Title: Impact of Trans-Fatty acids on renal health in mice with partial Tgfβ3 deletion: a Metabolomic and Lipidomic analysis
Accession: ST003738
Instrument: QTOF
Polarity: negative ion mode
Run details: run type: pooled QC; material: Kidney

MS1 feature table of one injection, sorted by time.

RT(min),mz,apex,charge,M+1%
0.75,462.059,1.3e3,-,-
0.75,120.012,1.1e3,-,-
0.75,246.046,9.5e2,-,-
0.76,450.139,3.3e3,-,-
0.76,523.043,2.8e3,-,-
0.76,294.040,2.7e3,-,-
0.76,385.139,2.4e3,-,-
0.76,144.872,2.2e3,-,-
0.76,455.043,2.2e3,-,-
0.76,181.838,2.2e3,-,-
0.76,225.018,2.2e3,-,-
0.76,277.074,2.1e3,-,-
0.76,172.992,2.1e3,-,-
0.76,389.132,2.0e3,-,-
0.76,217.053,2.0e3,-,-
0.76,411.109,1.9e3,-,-
0.76,524.178,1.8e3,-,-
0.76,212.003,1.5e3,-,-
0.76,148.007,1.5e3,-,-
0.76,551.175,1.4e3,-,-
0.76,335.069,1.3e3,-,-
0.76,109.028,1.2e3,-,-
0.76,429.091,1.1e3,-,-
0.76,404.192,1.0e3,-,-
0.78,617.174,3.7e3,-,-
0.78,403.149,3.5e3,-,-
0.78,213.892,3.4e3,-,-
0.78,650.139,3.1e3,1,41
0.78,436.008,3.0e3,-,-
0.78,347.993,3.0e3,-,-
0.78,170.870,2.9e3,-,-
0.78,149.899,2.9e3,-,-
0.78,242.982,2.8e3,-,-
0.78,146.983,2.8e3,-,-
0.78,200.863,2.5e3,-,-
0.78,471.152,2.3e3,-,-
0.78,168.872,2.2e3,-,-
0.78,217.884,2.1e3,-,-
0.78,275.846,1.8e3,-,-
0.78,594.148,1.8e3,-,-
0.78,223.847,1.7e3,-,-
0.78,156.892,1.6e3,-,-
0.78,107.049,1.5e3,-,-
0.78,253.861,1.3e3,-,-
0.78,634.116,1.2e3,-,-
0.78,372.108,1.2e3,-,-
0.78,236.021,1.2e3,-,-
0.78,147.030,1.2e3,-,-
0.80,345.864,3.7e3,-,-
0.80,288.877,3.6e3,-,-
0.80,347.861,3.3e3,-,-
0.80,199.038,3.2e3,-,-
0.80,344.112,3.2e3,-,-
0.80,290.874,3.1e3,-,-
0.80,159.843,3.0e3,-,-
0.80,186.043,3.0e3,-,-
0.80,128.877,2.6e3,-,-
0.80,144.045,2.4e3,-,-
0.80,397.904,1.9e3,-,-
0.80,183.879,1.7e3,-,-
0.80,198.887,1.6e3,-,-
0.80,354.064,1.6e3,-,-
0.80,193.857,1.5e3,-,-
0.80,191.861,1.5e3,-,-
0.80,361.931,1.5e3,-,-
0.80,258.954,1.3e3,-,-
0.80,512.268,1.2e3,-,-
0.80,329.900,1.2e3,-,-
0.81,363.926,3.9e3,1,36
0.81,274.917,3.7e3,-,-
0.81,182.058,3.6e3,-,-
0.81,289.906,2.9e3,-,-
0.81,660.168,2.7e3,-,-
0.81,171.103,2.5e3,-,-
0.81,172.099,1.8e3,-,-
0.81,269.957,1.7e3,-,-
0.81,201.113,1.6e3,-,-
0.81,393.033,1.4e3,-,-
0.81,497.024,1.4e3,-,-
0.81,481.047,1.4e3,-,-
0.81,409.009,1.4e3,-,-
0.81,297.038,1.4e3,-,-
0.81,401.216,1.2e3,-,-
0.81,207.068,1.1e3,-,-
0.83,333.074,2.9e3,-,-
0.83,559.203,2.4e3,-,-
0.83,376.067,2.4e3,-,-
0.83,313.119,2.3e3,-,-
0.83,291.902,2.3e3,-,-
0.83,1010.026,2.0e3,-,-
0.83,498.289,1.9e3,-,-
0.83,180.917,1.8e3,-,-
0.83,415.230,1.8e3,-,-
0.83,122.876,1.8e3,-,-
0.83,118.899,1.4e3,-,-
0.83,546.248,1.2e3,-,-
0.83,781.955,1.2e3,-,-
0.83,444.030,1.2e3,-,-
0.83,225.054,1.2e3,-,-
0.83,1008.010,1.1e3,-,-
0.83,157.086,9.9e2,-,-
0.83,177.054,9.3e2,-,-
0.83,193.088,9.1e2,-,-
0.85,277.122,3.5e3,-,-
0.85,134.865,3.2e3,-,-
0.85,382.002,2.9e3,1,31
0.85,132.867,2.6e3,-,-
0.85,126.936,2.4e3,-,-
0.85,201.038,1.9e3,-,-
0.85,228.987,1.9e3,-,-
0.85,144.991,1.5e3,-,-
0.85,225.112,1.4e3,-,-
0.85,268.980,1.3e3,-,-
0.85,236.097,1.2e3,-,-
0.85,338.109,1.2e3,-,-
0.85,253.007,1.2e3,-,-
0.85,68.996,1.1e3,-,-
0.85,307.983,1.1e3,-,-
0.85,327.180,1.1e3,-,-
0.85,105.018,1.1e3,-,-
0.85,197.118,1.1e3,-,-
0.85,269.133,1.0e3,-,-
0.85,207.103,9.5e2,-,-
0.85,327.964,9.5e2,-,-
0.85,370.088,9.3e2,-,-
0.85,168.989,9.3e2,-,-
0.85,205.051,9.0e2,-,-
0.86,157.012,2.1e3,-,-
0.86,372.963,1.9e3,-,-
0.86,281.140,1.7e3,-,-
0.86,223.097,1.6e3,-,-
0.86,166.920,1.6e3,-,-
0.86,128.933,1.6e3,-,-
0.86,137.025,1.4e3,-,-
0.86,199.133,1.4e3,-,-
0.86,227.128,1.2e3,-,-
0.86,771.386,1.2e3,-,-
0.86,548.263,1.2e3,-,-
0.86,256.934,1.1e3,-,-
0.86,209.117,1.1e3,-,-
0.86,386.062,1.1e3,-,-
0.86,195.102,1.0e3,-,-
0.86,255.066,1.0e3,-,-
0.86,164.929,9.4e2,-,-
0.86,403.980,9.3e2,-,-
0.88,195.051,3.7e3,-,-
0.88,215.052,3.6e3,-,-
0.88,401.019,2.3e3,-,-
0.88,311.083,2.1e3,-,-
0.88,144.959,1.9e3,-,-
0.88,128.959,1.8e3,-,-
0.88,227.071,1.5e3,-,-
0.88,279.123,1.4e3,-,-
0.88,209.083,1.4e3,-,-
0.88,210.909,1.3e3,-,-
0.88,211.133,1.3e3,-,-
0.88,571.312,1.3e3,-,-
0.88,254.986,1.2e3,-,-
0.88,573.325,1.2e3,-,-
0.88,327.217,1.1e3,-,-
0.88,208.930,1.1e3,-,-
0.88,263.129,9.4e2,-,-
0.88,173.116,9.2e2,-,-
0.90,340.997,2.9e3,-,-
0.90,329.233,2.6e3,-,-
0.90,136.909,2.6e3,-,-
0.90,267.115,2.4e3,-,-
0.90,125.097,2.1e3,-,-
0.90,251.095,2.1e3,-,-
0.90,218.983,1.8e3,-,-
0.90,327.135,1.3e3,-,-
0.90,585.328,1.3e3,-,-
0.90,795.952,1.1e3,-,-
0.91,465.980,2.7e3,1,33
0.91,217.899,2.1e3,-,-
0.91,399.921,2.0e3,-,-
0.91,260.976,1.9e3,-,-
0.91,303.944,1.7e3,-,-
0.91,180.900,1.5e3,-,-
0.91,402.026,1.5e3,-,-
0.91,342.004,1.4e3,-,-
0.91,169.086,1.4e3,-,-
0.91,227.928,1.3e3,-,-
0.91,351.218,1.2e3,-,-
0.91,219.897,1.1e3,-,-
0.91,391.961,1.1e3,-,-
0.91,331.979,1.1e3,-,-
0.91,153.092,1.1e3,-,-
0.91,183.938,1.1e3,-,-
0.91,274.991,9.8e2,-,-
0.91,325.053,9.6e2,-,-
0.91,363.008,9.6e2,-,-
0.93,280.062,2.1e3,-,-
0.93,288.971,2.0e3,-,-
0.93,267.968,1.6e3,-,-
0.93,102.933,1.3e3,-,-
0.93,236.971,1.1e3,-,-
0.93,209.155,1.0e3,-,-
0.93,617.355,9.6e2,-,-
0.93,353.230,8.9e2,-,-
